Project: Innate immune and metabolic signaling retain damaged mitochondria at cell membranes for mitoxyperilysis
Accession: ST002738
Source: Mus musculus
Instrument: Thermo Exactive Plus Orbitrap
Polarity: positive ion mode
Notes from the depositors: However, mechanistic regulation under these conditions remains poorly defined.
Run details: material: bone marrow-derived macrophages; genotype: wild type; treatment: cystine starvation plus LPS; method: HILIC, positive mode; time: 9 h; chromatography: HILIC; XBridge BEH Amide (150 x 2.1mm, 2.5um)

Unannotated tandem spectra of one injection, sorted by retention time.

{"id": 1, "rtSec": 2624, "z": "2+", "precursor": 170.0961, "moz": [170.0964, 163.9771, 112.0756, 111.0917, 93.0573, 92.0494, 70.0652, 68.0496, 59.0606], "int": [100, 4, 3, 91, 7, 8, 14, 7, 5]}

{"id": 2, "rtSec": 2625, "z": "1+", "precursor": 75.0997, "moz": [75.0998, 58.0290], "int": [100, 1]}

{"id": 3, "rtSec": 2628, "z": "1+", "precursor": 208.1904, "moz": [202.9359, 184.9703, 166.1227, 165.1385, 139.1231, 85.9263, 69.8967], "int": [49, 51, 100, 82, 93, 43, 39]}

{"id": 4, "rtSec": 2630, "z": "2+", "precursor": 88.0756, "moz": [88.0757, 72.9981, 71.0491, 70.0652, 60.0447], "int": [100, 4, 3, 46, 2]}

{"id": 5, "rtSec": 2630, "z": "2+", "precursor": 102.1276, "moz": [102.1277, 74.0964, 74.0601, 72.0808, 60.0810, 60.0446, 58.0735, 58.0654, 57.0702, 56.0579], "int": [100, 11, 3, 2, 5, 4, 6, 4, 8, 1]}

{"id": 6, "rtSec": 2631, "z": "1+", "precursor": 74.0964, "moz": [74.0964, 74.0601], "int": [100, 3]}

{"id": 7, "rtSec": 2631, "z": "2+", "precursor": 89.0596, "moz": [108.7620, 96.9635, 89.0597, 86.1213, 77.6703, 72.0444, 71.0684, 68.9887, 68.9600, 61.3330, 58.0290, 55.8425, 52.8431], "int": [3, 3, 100, 3, 2, 13, 3, 2, 3, 3, 5, 2, 2]}

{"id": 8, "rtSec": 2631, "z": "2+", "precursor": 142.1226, "moz": [142.1227, 101.0961, 100.0869, 97.0648, 83.0855, 60.0446, 59.0606, 57.0702, 55.0545], "int": [22, 5, 6, 3, 14, 10, 5, 100, 52]}

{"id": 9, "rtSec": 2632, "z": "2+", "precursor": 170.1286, "moz": [170.1288, 163.9772, 145.9664, 112.0756, 111.0917, 93.0573, 92.0495, 70.0652, 68.0496, 59.0606], "int": [10, 6, 4, 4, 100, 10, 11, 14, 11, 6]}

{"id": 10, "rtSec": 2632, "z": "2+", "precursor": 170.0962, "moz": [170.0964, 163.9772, 145.9665, 112.0757, 111.0917, 93.0573, 92.0494, 70.0652, 68.0495, 59.0606], "int": [100, 4, 3, 4, 83, 8, 9, 12, 7, 5]}

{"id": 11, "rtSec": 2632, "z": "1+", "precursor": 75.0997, "moz": [75.0998, 58.0289], "int": [100, 1]}

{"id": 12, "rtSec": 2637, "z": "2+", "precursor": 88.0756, "moz": [88.0756, 72.9980, 71.0492, 70.0652, 60.0446, 53.0389], "int": [100, 4, 4, 45, 1, 2]}

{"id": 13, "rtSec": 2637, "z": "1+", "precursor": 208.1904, "moz": [166.1228, 165.1386, 130.1610, 129.9472, 124.1122, 83.9624], "int": [98, 100, 41, 43, 60, 40]}

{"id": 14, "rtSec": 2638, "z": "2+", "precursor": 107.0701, "moz": [107.0702, 101.5241, 89.0596, 76.1451, 67.1678, 63.0442], "int": [4, 3, 100, 4, 3, 5]}

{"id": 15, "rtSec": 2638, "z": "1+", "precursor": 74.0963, "moz": [74.0964, 74.0600], "int": [100, 2]}

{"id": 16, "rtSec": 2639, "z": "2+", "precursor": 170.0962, "moz": [170.0964, 112.0757, 111.0917, 93.0573, 92.0494, 70.0652, 68.0496, 59.0606], "int": [100, 4, 88, 9, 8, 13, 6, 4]}

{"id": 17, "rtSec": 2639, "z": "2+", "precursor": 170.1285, "moz": [170.1287, 163.9772, 112.0757, 111.0917, 93.0573, 92.0494, 70.0652, 68.0496, 59.0607], "int": [10, 3, 5, 100, 9, 10, 13, 7, 6]}

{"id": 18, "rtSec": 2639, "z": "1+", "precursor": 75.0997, "moz": [75.0998, 58.0290], "int": [100, 1]}

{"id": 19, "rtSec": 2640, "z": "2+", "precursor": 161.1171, "moz": [178.7261, 176.8916, 140.9730, 133.0649, 126.1340, 122.7667, 120.5391, 119.0856, 116.2545, 105.0699, 104.4419, 91.6231, 87.1541, 87.0440, 79.1327, 62.7011, 62.0589, 59.9720, 59.8573, 59.0494, 57.6061, 57.0702, 52.9957], "int": [6, 8, 6, 10, 7, 7, 7, 11, 7, 9, 7, 6, 6, 100, 6, 6, 5, 6, 5, 12, 5, 7, 6]}

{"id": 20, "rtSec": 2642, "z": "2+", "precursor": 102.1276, "moz": [102.1277, 74.0964, 74.0600, 72.0807, 60.0810, 60.0446, 58.0735, 58.0654, 57.0701, 56.0578], "int": [100, 11, 3, 1, 4, 3, 6, 4, 7, 2]}

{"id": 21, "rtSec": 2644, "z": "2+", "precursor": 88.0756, "moz": [88.0757, 72.9981, 71.0491, 70.0652, 60.0446, 56.0498], "int": [100, 3, 2, 44, 1, 2]}

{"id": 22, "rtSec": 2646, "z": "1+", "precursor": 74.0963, "moz": [74.0964, 74.0600], "int": [100, 2]}

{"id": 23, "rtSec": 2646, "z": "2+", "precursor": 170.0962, "moz": [170.0964, 163.9771, 112.0757, 111.0916, 93.0572, 92.0494, 70.0652, 68.0495, 59.0606], "int": [100, 3, 3, 81, 8, 7, 12, 7, 6]}

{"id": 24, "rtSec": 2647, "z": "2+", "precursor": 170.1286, "moz": [170.1288, 163.9771, 112.0757, 111.0917, 93.0573, 92.0494, 70.0652, 68.0496, 59.0606], "int": [10, 3, 4, 100, 9, 11, 14, 7, 6]}

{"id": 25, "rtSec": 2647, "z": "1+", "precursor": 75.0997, "moz": [75.0998, 58.0290], "int": [100, 1]}

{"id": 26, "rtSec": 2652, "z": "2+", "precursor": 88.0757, "moz": [88.0757, 72.9981, 71.0492, 70.0652, 56.0498, 53.0389], "int": [100, 5, 3, 48, 2, 2]}

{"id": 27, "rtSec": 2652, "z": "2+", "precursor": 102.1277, "moz": [102.1277, 74.0964, 74.0601, 72.0808, 60.0810, 60.0447, 58.0735, 58.0654, 57.0702, 56.0579], "int": [100, 12, 2, 1, 4, 3, 7, 4, 8, 2]}

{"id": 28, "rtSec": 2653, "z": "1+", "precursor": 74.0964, "moz": [74.0964, 74.0600], "int": [100, 2]}

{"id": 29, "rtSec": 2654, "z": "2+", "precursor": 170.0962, "moz": [170.0965, 163.9770, 112.0756, 111.0917, 93.0573, 92.0495, 70.0652, 68.0496, 59.0607], "int": [100, 3, 3, 69, 8, 8, 11, 5, 5]}

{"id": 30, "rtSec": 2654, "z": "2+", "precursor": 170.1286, "moz": [170.1288, 112.0755, 111.0917, 93.0573, 92.0495, 70.0652, 68.0496, 59.0607], "int": [8, 4, 100, 11, 10, 14, 8, 7]}

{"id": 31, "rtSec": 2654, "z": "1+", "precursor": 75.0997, "moz": [75.0998, 58.0290], "int": [100, 1]}

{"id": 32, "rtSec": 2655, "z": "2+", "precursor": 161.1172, "moz": [163.8403, 162.8748, 148.8324, 133.1014, 133.0649, 119.0858, 115.8212, 111.7949, 105.0697, 100.2498, 99.6018, 97.1505, 91.7083, 91.6173, 87.0441, 83.9994, 70.3705, 66.5276, 59.0495, 57.8445, 57.0702, 53.7323, 53.6479, 52.6379, 50.2212], "int": [6, 7, 7, 8, 9, 15, 6, 6, 10, 6, 6, 6, 6, 7, 100, 6, 6, 5, 7, 5, 16, 5, 6, 5, 7]}

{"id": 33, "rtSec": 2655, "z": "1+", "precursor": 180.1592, "moz": [154.1302, 136.1035, 89.0597, 66.9381, 63.0434, 57.9569], "int": [100, 84, 92, 79, 65, 74]}

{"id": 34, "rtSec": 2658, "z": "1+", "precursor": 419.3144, "moz": [149.0234, 85.1012, 71.0856, 57.0702], "int": [85, 47, 100, 47]}

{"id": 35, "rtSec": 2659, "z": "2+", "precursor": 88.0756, "moz": [88.0757, 72.9981, 71.0492, 70.0652, 53.0389], "int": [100, 3, 2, 44, 1]}

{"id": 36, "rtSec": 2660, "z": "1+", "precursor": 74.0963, "moz": [74.0964, 74.0600], "int": [100, 2]}

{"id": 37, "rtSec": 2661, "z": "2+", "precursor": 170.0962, "moz": [170.0964, 112.0756, 111.0917, 93.0573, 92.0495, 70.0652, 68.0496, 59.0606], "int": [100, 4, 68, 8, 8, 11, 6, 5]}

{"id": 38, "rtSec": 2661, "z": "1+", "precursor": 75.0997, "moz": [75.0998, 75.0635], "int": [100, 2]}

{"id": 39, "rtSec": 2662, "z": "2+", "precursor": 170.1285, "moz": [170.1288, 112.0758, 111.0917, 93.0573, 92.0494, 70.0652, 68.0496, 59.0606], "int": [10, 5, 100, 12, 13, 14, 7, 5]}

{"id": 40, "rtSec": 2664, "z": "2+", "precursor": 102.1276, "moz": [102.1277, 74.0964, 74.0601, 72.0807, 60.0810, 60.0446, 58.0735, 58.0654, 57.0702, 56.0578, 55.0545], "int": [100, 13, 3, 2, 5, 3, 6, 5, 6, 2, 1]}
